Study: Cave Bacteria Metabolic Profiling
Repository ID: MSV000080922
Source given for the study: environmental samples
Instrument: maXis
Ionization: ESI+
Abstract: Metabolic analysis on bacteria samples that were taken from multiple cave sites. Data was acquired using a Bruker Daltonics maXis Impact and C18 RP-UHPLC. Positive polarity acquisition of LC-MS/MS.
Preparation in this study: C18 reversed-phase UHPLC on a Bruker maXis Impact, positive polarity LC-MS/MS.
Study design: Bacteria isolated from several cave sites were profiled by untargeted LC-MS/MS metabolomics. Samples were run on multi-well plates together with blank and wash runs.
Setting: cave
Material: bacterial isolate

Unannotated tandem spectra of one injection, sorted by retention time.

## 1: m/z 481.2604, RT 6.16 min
114.8455; 79 / 116.0715; 99 / 120.0870; 87 / 140.0658; 76 / 143.0814; 76 /
186.1109; 116 / 189.1332; 82 / 196.9571; 84 / 230.9050; 80 / 232.9287; 77 /
252.1002; 83 / 253.1138; 84 / 254.0999; 144 / 283.0974; 78 / 299.1450; 126 /
333.0714; 95 / 347.0403; 85 / 371.0526; 79 / 371.2325; 80 / 386.8276; 83 /
448.4427; 121 / 481.2637; 999

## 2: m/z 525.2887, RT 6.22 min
110.0670; 69 / 130.0894; 72 / 149.0705; 74 / 167.1109; 70 / 172.0941; 92 /
201.1103; 72 / 225.0450; 72 / 245.1355; 76 / 254.0966; 89 / 284.1378; 70 /
299.1190; 100 / 305.0286; 108 / 311.1413; 85 / 316.0165; 73 / 318.0587; 65 /
328.1163; 72 / 337.1075; 191 / 356.9992; 66 / 440.8434; 66 / 481.1575; 70 /
523.2607; 84 / 525.2878; 999

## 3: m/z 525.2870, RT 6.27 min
129.1095; 96 / 132.1675; 71 / 157.0998; 65 / 158.0880; 80 / 162.8141; 65 /
165.0844; 79 / 172.9478; 68 / 173.0105; 78 / 197.1607; 68 / 198.1668; 73 /
232.1253; 71 / 243.0879; 66 / 248.1721; 72 / 254.1005; 69 / 280.0685; 64 /
292.9612; 80 / 298.0526; 94 / 341.2250; 72 / 343.1793; 88 / 417.6508; 68 /
523.2747; 110 / 525.2871; 999

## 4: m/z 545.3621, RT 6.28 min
110.0690; 41 / 116.0715; 38 / 126.0582; 41 / 143.8885; 39 / 183.9882; 38 /
197.0101; 37 / 249.1564; 45 / 251.1497; 63 / 309.1983; 43 / 313.2049; 37 /
319.2119; 40 / 321.1873; 42 / 353.9957; 38 / 373.9605; 49 / 383.6517; 39 /
423.8567; 47 / 429.0782; 39 / 462.1293; 42 / 468.9572; 39 / 501.7661; 42 /
503.3160; 112 / 545.3645; 999

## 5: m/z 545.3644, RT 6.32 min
86.1019; 86 / 90.9832; 84 / 104.9456; 69 / 171.0266; 76 / 172.0986; 117 /
247.1013; 67 / 248.0470; 80 / 268.1153; 100 / 281.8046; 76 / 293.2030; 107 /
301.1800; 124 / 301.7257; 75 / 314.6787; 80 / 320.1609; 68 / 323.1597; 90 /
335.1487; 112 / 353.1634; 190 / 447.0169; 66 / 447.6686; 73 / 449.7908; 74 /
543.2523; 95 / 545.3671; 999

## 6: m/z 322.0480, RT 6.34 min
149.0219; 58 / 153.9804; 81 / 167.0171; 75 / 183.0036; 53 / 186.0058; 69 /
201.0154; 83 / 215.0332; 150 / 215.9837; 96 / 227.9860; 174 / 230.0011; 83 /
243.0824; 76 / 245.9939; 295 / 246.9966; 60 / 248.0125; 160 / 257.9892; 63 /
260.0109; 783 / 278.0214; 733 / 279.0190; 118 / 279.0854; 82 / 290.0205; 763 /
308.0315; 999 / 322.0467; 369

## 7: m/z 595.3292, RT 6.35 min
115.0757; 48 / 186.1082; 38 / 243.0694; 42 / 251.1265; 43 / 293.1348; 56 /
303.2327; 40 / 315.1981; 41 / 317.1420; 344 / 318.1442; 78 / 319.1657; 54 /
323.1601; 75 / 335.1523; 999 / 336.1558; 309 / 337.1517; 80 / 344.1800; 37 /
353.1615; 597 / 354.1648; 184 / 361.1918; 38 / 393.1555; 37 / 501.6997; 37 /
539.2686; 85 / 595.3285; 435

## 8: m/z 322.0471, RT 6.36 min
113.9971; 75 / 123.1118; 78 / 167.0120; 71 / 185.0256; 120 / 186.0055; 171 /
197.9734; 79 / 201.0183; 189 / 215.0330; 260 / 216.0234; 71 / 227.9836; 171 /
229.9997; 179 / 233.0431; 117 / 245.9958; 376 / 248.0116; 210 / 260.0107; 902 /
261.0023; 82 / 278.0214; 956 / 279.0202; 72 / 290.0204; 750 / 308.0318; 999 /
309.0340; 138 / 322.0483; 584

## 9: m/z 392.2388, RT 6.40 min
122.9222; 308 / 136.9730; 269 / 142.0464; 439 / 147.1029; 326 / 149.0225; 999 /
151.1088; 304 / 164.1451; 469 / 184.0503; 278 / 197.2083; 282 / 211.1179; 282 /
261.0713; 326 / 272.1745; 291 / 278.1425; 326 / 291.1269; 304 / 309.0306; 308 /
330.1141; 330 / 335.1519; 764 / 335.2116; 282 / 336.1622; 278 / 349.2248; 304 /
353.1635; 530 / 392.2415; 751

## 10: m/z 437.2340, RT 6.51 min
98.9807; 90 / 121.0276; 99 / 140.0705; 84 / 151.0209; 87 / 158.0831; 70 /
185.0161; 68 / 227.1104; 86 / 229.1700; 73 / 233.0440; 78 / 238.0963; 84 /
239.9802; 69 / 293.1996; 78 / 295.1873; 70 / 299.1485; 74 / 310.2654; 68 /
311.1204; 68 / 335.1898; 78 / 343.1852; 73 / 347.1737; 70 / 352.9196; 80 /
392.8916; 68 / 437.2345; 999

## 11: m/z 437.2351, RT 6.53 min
84.0411; 87 / 95.0843; 87 / 113.0377; 76 / 130.0852; 83 / 133.0466; 83 /
136.0371; 73 / 137.1359; 79 / 240.1188; 74 / 251.1939; 74 / 264.1767; 76 /
269.1202; 104 / 289.9445; 80 / 291.1796; 74 / 301.2148; 81 / 309.1809; 78 /
339.1501; 74 / 345.1920; 74 / 358.0653; 91 / 365.1630; 81 / 375.0416; 76 /
397.1108; 79 / 437.2343; 999

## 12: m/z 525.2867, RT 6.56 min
87.0415; 81 / 120.0521; 63 / 120.9905; 70 / 130.0645; 72 / 131.0594; 94 /
143.1005; 62 / 151.0063; 94 / 172.0942; 62 / 173.0055; 64 / 189.0925; 61 /
211.0978; 62 / 217.0746; 62 / 221.0139; 64 / 227.1055; 66 / 237.1036; 69 /
254.9158; 70 / 260.1586; 65 / 398.0940; 78 / 414.4846; 73 / 460.3708; 63 /
523.1263; 70 / 525.2844; 999

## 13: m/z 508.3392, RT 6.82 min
110.0712; 230 / 125.1338; 134 / 163.1441; 116 / 170.0532; 161 / 172.0939; 134 /
184.0759; 282 / 186.1066; 123 / 193.0600; 119 / 238.9652; 121 / 244.0940; 255 /
263.1342; 130 / 267.0925; 130 / 296.2505; 125 / 308.1613; 118 / 309.1776; 154 /
321.2076; 127 / 326.1032; 118 / 339.2894; 999 / 340.2945; 223 / 441.4908; 121 /
482.2949; 197 / 508.3336; 152

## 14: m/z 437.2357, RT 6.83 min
84.9584; 78 / 113.0610; 81 / 130.0845; 91 / 149.0948; 81 / 166.0360; 90 /
167.0801; 76 / 181.0290; 76 / 184.1825; 78 / 198.9401; 82 / 207.9758; 87 /
224.1544; 107 / 229.1520; 141 / 236.9108; 100 / 258.9527; 77 / 266.2194; 96 /
323.2343; 80 / 343.2184; 76 / 347.1590; 102 / 368.0721; 91 / 376.1821; 87 /
407.3685; 77 / 437.2356; 999

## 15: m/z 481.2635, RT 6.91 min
123.0434; 71 / 130.0826; 100 / 140.9990; 68 / 149.0608; 62 / 161.0914; 63 /
172.0994; 105 / 174.8983; 66 / 182.2264; 61 / 195.7844; 69 / 248.9808; 63 /
250.1081; 69 / 254.1044; 100 / 276.1537; 59 / 305.2127; 61 / 320.3779; 59 /
321.1041; 61 / 328.2912; 58 / 357.2045; 62 / 370.0883; 62 / 381.1757; 63 /
447.1472; 59 / 481.2614; 999

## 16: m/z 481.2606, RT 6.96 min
110.0691; 51 / 116.0694; 51 / 140.0729; 52 / 148.0602; 60 / 151.1138; 52 /
166.9183; 57 / 172.0937; 54 / 174.0030; 60 / 223.1407; 62 / 249.1503; 53 /
254.1028; 98 / 256.0087; 65 / 266.9074; 51 / 290.0461; 55 / 327.2890; 100 /
369.1216; 57 / 369.7940; 58 / 398.2368; 63 / 441.0983; 57 / 442.2095; 62 /
479.2368; 68 / 481.2599; 999

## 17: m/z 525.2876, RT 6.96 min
89.0615; 64 / 95.0882; 57 / 99.0460; 73 / 129.0283; 69 / 130.0849; 55 /
143.0815; 62 / 159.0744; 65 / 172.0976; 63 / 184.0764; 110 / 208.8913; 62 /
237.0944; 64 / 246.9307; 60 / 292.1930; 65 / 317.0599; 55 / 327.1219; 89 /
348.4082; 63 / 414.4279; 63 / 437.0788; 56 / 460.1401; 56 / 464.0906; 55 /
523.3763; 61 / 525.2882; 999

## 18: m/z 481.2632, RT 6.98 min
98.9827; 55 / 133.1017; 59 / 172.0986; 104 / 178.0618; 67 / 186.9499; 61 /
200.0941; 65 / 226.1050; 68 / 244.0870; 64 / 249.0938; 59 / 254.0990; 61 /
256.0818; 63 / 261.1902; 60 / 267.0925; 81 / 277.0563; 57 / 313.2766; 197 /
314.1219; 58 / 338.0820; 66 / 360.0995; 58 / 375.2842; 58 / 428.1196; 64 /
454.7071; 63 / 481.2598; 999

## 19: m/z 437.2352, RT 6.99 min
119.0874; 110 / 130.0872; 127 / 173.0145; 77 / 175.0403; 69 / 183.0673; 65 /
184.0773; 93 / 196.0627; 65 / 206.0111; 68 / 210.8812; 72 / 225.0213; 63 /
225.0541; 65 / 235.0786; 64 / 287.1218; 83 / 346.1448; 76 / 367.8013; 64 /
368.2437; 73 / 371.2058; 64 / 381.8902; 66 / 392.2260; 67 / 395.2118; 69 /
399.2369; 65 / 437.2356; 999

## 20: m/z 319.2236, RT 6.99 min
102.0498; 68 / 153.9807; 129 / 164.9262; 73 / 166.9876; 81 / 167.0102; 157 /
178.8957; 72 / 183.0050; 106 / 186.0095; 175 / 201.0173; 99 / 215.0373; 101 /
224.8543; 85 / 227.9823; 301 / 229.1610; 67 / 230.0023; 141 / 233.0443; 85 /
245.9917; 164 / 248.0096; 133 / 260.0106; 521 / 278.0206; 999 / 279.0101; 68 /
290.0214; 572 / 308.0320; 926

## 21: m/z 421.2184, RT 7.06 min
93.0580; 64 / 93.0715; 73 / 106.0830; 68 / 130.0849; 62 / 131.0012; 76 /
155.1057; 78 / 159.9004; 68 / 170.9955; 66 / 188.0986; 62 / 189.0513; 77 /
215.9573; 61 / 259.1223; 61 / 279.1149; 61 / 284.9702; 62 / 318.9174; 67 /
341.1960; 79 / 349.1909; 163 / 352.0949; 67 / 369.2018; 71 / 377.9886; 76 /
419.2167; 62 / 421.2188; 999

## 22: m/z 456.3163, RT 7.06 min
95.0146; 429 / 116.9879; 447 / 168.9172; 411 / 179.0021; 392 / 181.1574; 454 /
211.0747; 423 / 231.7320; 405 / 239.0205; 417 / 240.0836; 423 / 254.1134; 392 /
268.1819; 411 / 272.2271; 417 / 278.2156; 392 / 291.9858; 466 / 313.2020; 441 /
331.2067; 478 / 377.8069; 398 / 389.2470; 600 / 418.2527; 490 / 447.2938; 999 /
448.2977; 558 / 454.3851; 454

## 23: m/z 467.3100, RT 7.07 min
86.1037; 146 / 98.9788; 135 / 109.0620; 144 / 123.0744; 118 / 130.0872; 150 /
147.0702; 116 / 158.0806; 243 / 171.1047; 142 / 172.0983; 182 / 182.0548; 142 /
197.9740; 129 / 232.1225; 120 / 262.0809; 127 / 329.1868; 135 / 346.1745; 118 /
356.0110; 125 / 406.2419; 127 / 425.1512; 118 / 429.3256; 123 / 437.0372; 148 /
447.3043; 120 / 467.3056; 999

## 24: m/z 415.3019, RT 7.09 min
70.9679; 61 / 81.0666; 60 / 84.9603; 55 / 97.0972; 66 / 97.9905; 60 /
124.0820; 54 / 136.0650; 52 / 138.9296; 61 / 157.8159; 54 / 160.9831; 53 /
164.9799; 59 / 203.1424; 54 / 221.2326; 54 / 223.1497; 57 / 253.0738; 57 /
283.2648; 58 / 297.1647; 52 / 331.2168; 69 / 357.1671; 104 / 372.2532; 54 /
375.1958; 53 / 415.3006; 999

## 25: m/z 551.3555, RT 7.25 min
86.0963; 39 / 142.0561; 38 / 151.1357; 46 / 158.9315; 49 / 172.0993; 93 /
257.0210; 41 / 272.1188; 41 / 277.2169; 53 / 301.1366; 107 / 324.7262; 39 /
347.1774; 44 / 358.1879; 46 / 359.2338; 38 / 389.7341; 40 / 450.9087; 38 /
457.2300; 40 / 463.2177; 84 / 475.2044; 55 / 476.2152; 54 / 493.2227; 46 /
549.3245; 40 / 551.3537; 999

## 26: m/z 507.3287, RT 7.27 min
98.9887; 58 / 123.1229; 52 / 140.9188; 55 / 172.0977; 111 / 185.1334; 49 /
195.0260; 66 / 201.0992; 53 / 247.1463; 57 / 259.1159; 49 / 265.1761; 78 /
285.1143; 57 / 286.9568; 53 / 301.1424; 50 / 315.0034; 56 / 339.2870; 361 /
368.1599; 53 / 369.8056; 59 / 383.4691; 60 / 421.2119; 55 / 429.1692; 53 /
444.1471; 73 / 507.3301; 999

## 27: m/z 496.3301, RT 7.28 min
78.0332; 73 / 134.9358; 77 / 138.0594; 77 / 163.1490; 75 / 170.0377; 79 /
172.0949; 159 / 173.1046; 78 / 175.0035; 74 / 192.9136; 92 / 209.1385; 80 /
246.0787; 73 / 269.1170; 73 / 270.1058; 76 / 273.1659; 76 / 289.1396; 85 /
310.1780; 78 / 322.1630; 80 / 349.2288; 74 / 389.2513; 114 / 419.2086; 74 /
494.3082; 77 / 496.3270; 999

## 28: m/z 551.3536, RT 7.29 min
138.0664; 125 / 144.0723; 140 / 155.0067; 99 / 158.0779; 99 / 172.0963; 188 /
181.0959; 109 / 198.9757; 109 / 254.0247; 106 / 254.1356; 119 / 264.1833; 107 /
265.0614; 117 / 269.0877; 114 / 301.1387; 185 / 318.9991; 104 / 336.1770; 101 /
339.1246; 114 / 409.1760; 99 / 411.7938; 117 / 415.9793; 128 / 421.7194; 106 /
465.2886; 101 / 551.3548; 999

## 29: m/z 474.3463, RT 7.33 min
87.0434; 190 / 101.0583; 232 / 103.0382; 188 / 116.9642; 176 / 143.0863; 138 /
148.9784; 141 / 158.0983; 141 / 162.0062; 138 / 172.1008; 174 / 181.0104; 143 /
193.1402; 138 / 247.1683; 148 / 255.0523; 157 / 304.1521; 145 / 312.0609; 169 /
340.8547; 148 / 361.1869; 152 / 364.1725; 162 / 368.7323; 141 / 404.2453; 145 /
414.2410; 176 / 474.3437; 999

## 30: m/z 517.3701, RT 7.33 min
98.0555; 41 / 100.9923; 37 / 144.0734; 43 / 172.0926; 74 / 174.1264; 41 /
190.0558; 38 / 227.0506; 43 / 239.0928; 40 / 245.0260; 35 / 281.9616; 39 /
297.0811; 38 / 309.1707; 41 / 313.9917; 37 / 327.1883; 66 / 332.8614; 43 /
349.1782; 42 / 353.1327; 43 / 363.2714; 37 / 369.2363; 40 / 427.3018; 39 /
476.1263; 39 / 517.3694; 999

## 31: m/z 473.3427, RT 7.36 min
115.0758; 101 / 123.1361; 46 / 131.0867; 43 / 133.9332; 48 / 135.0016; 43 /
172.0959; 97 / 189.8338; 45 / 206.9680; 43 / 230.0315; 42 / 232.1528; 44 /
285.1078; 46 / 305.1677; 49 / 313.6677; 44 / 389.2007; 43 / 393.1156; 58 /
394.1141; 83 / 400.0795; 48 / 403.1977; 48 / 417.2817; 43 / 418.1795; 41 /
451.4958; 44 / 473.3434; 999

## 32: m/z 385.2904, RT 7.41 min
126.1230; 80 / 130.0464; 76 / 143.1765; 80 / 151.1014; 105 / 167.0184; 76 /
167.0698; 80 / 176.9363; 79 / 177.0685; 94 / 178.8904; 89 / 192.9577; 95 /
202.8931; 85 / 221.0315; 82 / 229.1369; 95 / 237.0546; 77 / 269.1300; 82 /
275.0813; 99 / 281.1909; 79 / 287.2734; 81 / 297.1989; 80 / 314.1183; 79 /
383.3097; 124 / 385.2899; 999

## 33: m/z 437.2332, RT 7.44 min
98.9629; 69 / 109.0981; 75 / 126.0560; 65 / 130.0735; 67 / 158.9966; 80 /
173.0106; 61 / 184.8953; 66 / 185.0061; 131 / 192.9715; 65 / 197.9599; 61 /
199.0004; 61 / 226.9964; 76 / 249.1125; 61 / 269.0744; 64 / 311.1387; 63 /
325.2635; 66 / 327.1606; 64 / 355.1843; 76 / 373.1404; 79 / 393.1735; 71 /
414.1798; 80 / 437.2349; 999

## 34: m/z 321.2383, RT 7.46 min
152.9951; 81 / 153.9786; 81 / 183.0073; 116 / 197.0221; 88 / 200.9765; 67 /
201.0179; 72 / 201.9958; 70 / 215.0337; 269 / 215.9866; 64 / 227.9841; 208 /
228.0089; 78 / 230.0019; 228 / 231.0296; 106 / 233.0446; 78 / 245.9949; 290 /
248.0083; 234 / 260.0105; 627 / 278.0210; 884 / 279.0271; 59 / 290.0211; 711 /
308.0313; 999 / 309.0356; 71

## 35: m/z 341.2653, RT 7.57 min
81.0684; 111 / 113.0737; 100 / 123.1207; 100 / 126.1342; 114 / 143.0815; 96 /
153.1340; 114 / 163.0693; 162 / 166.0910; 111 / 173.0081; 112 / 193.0711; 95 /
214.0395; 114 / 221.1912; 96 / 261.1004; 98 / 275.1506; 92 / 277.0399; 132 /
281.1777; 90 / 289.1754; 127 / 291.1509; 96 / 306.0782; 90 / 306.2556; 101 /
339.2345; 106 / 341.2657; 999

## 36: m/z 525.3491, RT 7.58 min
87.0433; 37 / 117.0912; 34 / 133.0926; 30 / 155.0166; 34 / 166.1642; 32 /
172.0957; 34 / 173.1011; 32 / 186.1123; 59 / 238.0596; 29 / 247.0807; 32 /
254.0971; 41 / 262.0295; 30 / 270.1845; 29 / 285.1012; 30 / 297.2413; 37 /
332.0168; 31 / 425.0038; 31 / 447.2891; 73 / 505.3357; 52 / 522.3464; 45 /
523.3446; 30 / 525.3459; 999

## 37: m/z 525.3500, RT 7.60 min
86.0946; 38 / 87.0481; 39 / 97.9886; 34 / 107.0967; 32 / 124.9982; 34 /
133.0948; 39 / 164.9196; 58 / 170.8031; 34 / 172.0975; 53 / 245.0725; 33 /
254.0979; 41 / 292.1236; 33 / 295.1702; 42 / 323.9851; 35 / 324.8337; 31 /
331.2097; 32 / 356.6788; 32 / 377.1542; 39 / 389.2577; 55 / 447.3013; 42 /
522.8488; 33 / 525.3485; 999

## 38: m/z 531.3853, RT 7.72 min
86.0982; 30 / 117.0910; 21 / 130.0849; 24 / 153.9616; 19 / 172.0988; 22 /
172.9270; 21 / 184.0692; 20 / 184.8861; 19 / 253.0656; 22 / 261.1709; 22 /
263.0245; 22 / 264.1282; 18 / 264.1638; 19 / 268.9213; 22 / 280.1985; 19 /
303.1846; 19 / 318.1404; 20 / 322.9234; 21 / 374.9647; 19 / 393.2187; 18 /
515.2632; 23 / 531.3867; 999

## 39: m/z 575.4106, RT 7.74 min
172.0915; 68 / 187.1510; 66 / 191.2111; 74 / 226.8798; 72 / 229.1610; 66 /
243.1314; 71 / 263.1374; 62 / 268.1179; 127 / 274.9395; 63 / 277.2294; 76 /
317.0705; 65 / 320.2463; 66 / 325.2028; 64 / 404.1921; 71 / 423.6932; 70 /
434.0213; 74 / 441.9377; 72 / 449.9845; 71 / 531.3593; 65 / 532.1668; 74 /
573.2610; 70 / 575.4113; 999

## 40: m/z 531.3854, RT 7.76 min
79.0620; 79 / 82.9459; 72 / 119.9933; 69 / 133.0903; 72 / 149.1313; 60 /
151.1407; 57 / 172.0952; 183 / 177.1059; 64 / 197.0159; 68 / 197.1303; 63 /
199.0074; 61 / 206.9680; 59 / 249.1190; 72 / 291.1169; 60 / 324.1534; 65 /
327.1846; 67 / 335.2264; 62 / 407.3485; 58 / 415.3633; 61 / 497.2221; 87 /
528.3815; 59 / 531.3867; 999

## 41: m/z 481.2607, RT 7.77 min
89.0569; 59 / 116.0695; 70 / 119.0849; 63 / 133.0833; 60 / 172.0954; 112 /
183.0513; 68 / 185.0238; 74 / 220.0987; 66 / 232.2195; 85 / 234.1166; 63 /
241.0840; 72 / 249.0562; 61 / 250.0391; 61 / 278.1361; 59 / 283.1721; 103 /
294.2047; 62 / 310.2061; 60 / 376.0703; 72 / 414.8125; 58 / 423.2434; 63 /
441.3071; 74 / 481.2609; 999

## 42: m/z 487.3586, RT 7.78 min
87.0459; 42 / 140.9660; 49 / 151.9409; 42 / 171.0085; 39 / 172.0983; 42 /
173.0526; 33 / 199.0802; 40 / 213.0511; 56 / 229.1581; 37 / 242.1098; 35 /
243.0882; 44 / 266.8133; 39 / 275.7346; 34 / 301.1483; 35 / 308.1056; 34 /
311.2906; 52 / 374.3339; 40 / 387.7394; 33 / 410.3953; 37 / 416.1131; 35 /
441.2230; 33 / 487.3595; 999

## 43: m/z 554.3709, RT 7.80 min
82.9458; 28 / 101.1002; 30 / 130.0849; 28 / 148.9832; 31 / 150.0941; 31 /
172.0953; 33 / 175.1324; 30 / 185.1604; 31 / 217.1449; 32 / 301.1413; 31 /
306.1337; 31 / 308.1559; 47 / 309.1601; 35 / 326.2167; 35 / 327.2133; 29 /
371.2353; 46 / 452.8356; 30 / 467.7100; 31 / 495.2559; 29 / 542.4233; 28 /
552.3851; 35 / 554.3686; 999

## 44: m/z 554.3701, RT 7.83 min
158.0807; 17 / 159.1196; 15 / 172.0948; 14 / 173.0987; 15 / 216.1340; 21 /
231.0758; 14 / 245.1360; 22 / 262.1471; 21 / 290.1396; 25 / 308.1486; 36 /
310.6928; 19 / 313.1980; 19 / 328.1777; 15 / 331.2179; 19 / 337.1008; 21 /
355.2237; 15 / 389.2532; 21 / 430.8715; 16 / 445.5095; 14 / 503.3220; 26 /
547.5550; 17 / 554.3708; 999

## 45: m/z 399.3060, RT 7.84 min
50.0582; 63 / 87.0433; 62 / 113.9623; 71 / 115.9646; 129 / 121.0626; 76 /
158.0057; 70 / 158.9792; 64 / 188.0114; 63 / 196.9126; 63 / 212.9125; 63 /
221.0020; 64 / 230.9278; 71 / 235.1213; 62 / 238.0319; 75 / 247.9271; 122 /
248.9870; 70 / 313.9423; 69 / 333.2421; 65 / 338.0565; 72 / 360.0165; 73 /
397.2328; 101 / 399.3060; 999

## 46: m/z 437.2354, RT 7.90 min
74.8923; 52 / 147.0774; 58 / 147.9997; 65 / 157.0302; 52 / 167.1161; 67 /
183.0216; 55 / 197.0353; 73 / 200.9610; 54 / 217.1975; 51 / 231.0305; 51 /
251.1120; 53 / 268.9409; 57 / 276.7817; 52 / 291.1406; 67 / 302.1540; 67 /
315.1444; 58 / 316.8369; 54 / 333.1477; 55 / 371.2020; 52 / 406.7508; 51 /
434.4091; 57 / 437.2357; 999

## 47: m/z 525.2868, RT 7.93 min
66.9114; 69 / 130.0872; 70 / 172.0968; 117 / 184.0774; 56 / 184.8873; 55 /
186.1128; 62 / 210.9737; 62 / 213.0373; 62 / 222.0820; 59 / 228.9776; 51 /
234.9294; 55 / 251.0523; 63 / 258.1888; 53 / 269.1138; 58 / 273.9912; 53 /
285.1246; 69 / 291.2391; 58 / 297.0414; 51 / 313.0132; 51 / 335.2300; 51 /
506.3279; 56 / 525.2873; 999

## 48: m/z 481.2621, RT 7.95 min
95.0844; 59 / 119.0871; 65 / 149.0609; 59 / 149.1337; 63 / 151.0014; 67 /
162.9081; 56 / 181.0130; 53 / 184.8889; 67 / 186.1111; 94 / 213.1099; 54 /
225.0452; 105 / 262.9377; 54 / 280.0722; 58 / 299.0626; 105 / 365.1833; 55 /
366.2972; 63 / 373.1272; 54 / 373.9571; 57 / 420.2553; 98 / 437.2244; 56 /
479.4405; 65 / 481.2603; 999

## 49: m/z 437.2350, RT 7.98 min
97.0992; 91 / 116.9707; 70 / 132.0421; 65 / 155.0142; 93 / 168.9947; 73 /
175.1535; 73 / 184.8887; 130 / 187.0343; 67 / 198.0160; 63 / 198.0720; 76 /
251.0460; 86 / 254.0977; 68 / 268.1158; 74 / 271.0871; 66 / 334.1628; 84 /
338.7441; 66 / 345.0660; 70 / 351.2116; 73 / 367.1995; 69 / 396.7864; 73 /
421.3522; 86 / 437.2354; 999

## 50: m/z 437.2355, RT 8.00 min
97.1012; 62 / 135.1160; 64 / 158.0758; 63 / 171.1048; 81 / 172.1021; 90 /
176.0649; 69 / 183.1508; 74 / 184.8907; 110 / 196.9992; 76 / 197.0857; 71 /
213.1216; 71 / 223.0221; 65 / 292.0709; 82 / 301.1389; 121 / 332.1836; 69 /
364.9632; 77 / 374.1917; 69 / 393.1796; 72 / 393.2821; 73 / 420.1576; 84 /
435.2690; 89 / 437.2335; 999

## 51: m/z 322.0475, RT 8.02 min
153.9818; 88 / 164.8600; 54 / 167.0143; 98 / 171.0100; 57 / 186.0118; 104 /
187.0087; 65 / 197.9734; 101 / 215.0339; 182 / 215.9847; 136 / 220.0115; 61 /
227.9854; 242 / 230.0003; 180 / 245.9955; 378 / 248.0104; 351 / 260.0107; 939 /
260.9998; 150 / 278.0214; 739 / 279.0200; 129 / 290.0224; 741 / 308.0327; 999 /
309.0354; 109 / 322.0469; 473

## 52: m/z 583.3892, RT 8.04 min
99.0817; 32 / 100.0814; 32 / 117.0889; 46 / 123.1119; 26 / 211.1412; 27 /
221.0079; 30 / 245.1099; 37 / 273.1725; 30 / 305.2392; 36 / 313.1961; 53 /
331.2116; 27 / 340.1723; 28 / 371.2303; 29 / 378.1857; 26 / 384.1428; 27 /
389.2497; 36 / 447.2961; 36 / 471.2504; 27 / 477.2174; 27 / 521.1822; 27 /
545.2697; 27 / 583.3894; 999

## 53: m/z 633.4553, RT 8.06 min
95.0853; 67 / 108.8691; 50 / 143.0125; 51 / 158.0832; 49 / 198.0663; 52 /
223.1021; 46 / 257.0721; 50 / 283.2681; 74 / 301.1978; 49 / 304.1511; 57 /
327.2458; 51 / 414.2297; 63 / 416.7986; 46 / 449.2262; 66 / 452.9456; 51 /
453.2037; 52 / 495.4032; 53 / 517.7164; 46 / 552.0862; 53 / 555.3043; 57 /
569.3035; 53 / 633.4509; 999

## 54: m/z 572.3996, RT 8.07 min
87.0823; 145 / 117.0905; 999 / 175.1309; 188 / 233.1755; 266 / 277.9306; 144 /
301.1393; 161 / 313.1967; 456 / 331.2118; 536 / 371.2425; 268 / 388.2444; 161 /
389.2508; 463 / 390.2578; 245 / 429.2819; 300 / 447.2892; 577 / 448.2918; 215 /
487.3227; 261 / 503.3228; 211 / 505.3340; 698 / 506.3401; 227 / 563.3724; 350 /
569.3105; 639 / 570.3182; 444

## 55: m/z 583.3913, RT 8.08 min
107.0865; 20 / 113.0441; 22 / 117.0831; 18 / 127.0826; 18 / 175.1366; 19 /
202.0418; 21 / 211.0921; 29 / 251.1499; 21 / 253.1985; 18 / 301.1465; 36 /
306.8925; 18 / 313.2012; 31 / 331.2094; 24 / 371.2361; 19 / 389.2518; 37 /
447.2927; 22 / 448.2908; 23 / 505.3421; 30 / 506.3367; 22 / 553.3574; 27 /
558.0057; 22 / 583.3912; 999

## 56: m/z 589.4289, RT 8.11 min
77.0494; 66 / 87.0433; 58 / 149.0633; 53 / 156.9730; 53 / 174.0765; 56 /
232.1104; 61 / 242.9921; 57 / 269.1366; 44 / 273.1528; 45 / 294.7880; 49 /
297.1407; 46 / 302.1390; 48 / 305.2580; 54 / 351.2525; 45 / 352.2516; 61 /
365.1491; 44 / 375.2921; 48 / 388.9185; 50 / 399.0226; 48 / 525.2152; 45 /
525.2827; 70 / 589.4285; 999

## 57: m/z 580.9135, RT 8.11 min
117.0907; 336 / 149.0657; 331 / 158.0782; 402 / 164.9161; 433 / 235.1366; 323 /
254.0989; 601 / 271.1217; 331 / 275.1968; 292 / 294.2558; 292 / 301.1376; 411 /
327.2254; 504 / 329.1941; 416 / 355.8873; 323 / 371.2375; 539 / 387.2229; 300 /
389.2524; 752 / 419.2453; 296 / 447.2994; 354 / 448.2873; 340 / 503.3265; 583 /
505.3327; 331 / 579.3425; 999

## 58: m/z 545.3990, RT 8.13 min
89.9096; 40 / 107.0721; 43 / 173.1048; 40 / 189.9598; 38 / 198.1281; 40 /
202.8903; 33 / 230.1190; 35 / 264.8525; 46 / 273.0444; 34 / 275.9224; 33 /
277.2186; 38 / 280.8578; 35 / 281.1177; 35 / 305.1399; 40 / 327.2278; 58 /
358.3966; 44 / 374.2261; 39 / 481.2663; 53 / 493.9913; 38 / 520.1934; 34 /
528.4704; 44 / 545.4008; 999

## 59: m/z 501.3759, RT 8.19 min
120.0500; 122 / 150.0625; 72 / 158.9693; 77 / 165.0514; 178 / 169.0645; 73 /
177.1268; 93 / 184.8843; 144 / 185.8834; 73 / 186.1084; 80 / 198.0608; 87 /
232.0197; 76 / 238.0658; 77 / 271.1165; 75 / 301.1387; 73 / 303.1190; 102 /
307.0040; 73 / 328.8192; 80 / 358.4419; 77 / 400.0757; 84 / 413.2352; 111 /
439.1510; 73 / 501.3754; 999

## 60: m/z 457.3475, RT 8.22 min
87.0471; 81 / 137.1290; 71 / 146.9738; 71 / 160.9831; 79 / 164.0798; 71 /
172.0994; 136 / 173.0944; 79 / 176.9311; 79 / 184.0235; 87 / 197.0633; 79 /
246.1037; 80 / 253.1353; 94 / 261.9104; 77 / 284.8361; 70 / 289.8262; 71 /
293.1113; 71 / 317.1485; 77 / 358.2687; 79 / 360.8771; 74 / 365.1796; 80 /
413.7363; 81 / 457.3513; 999
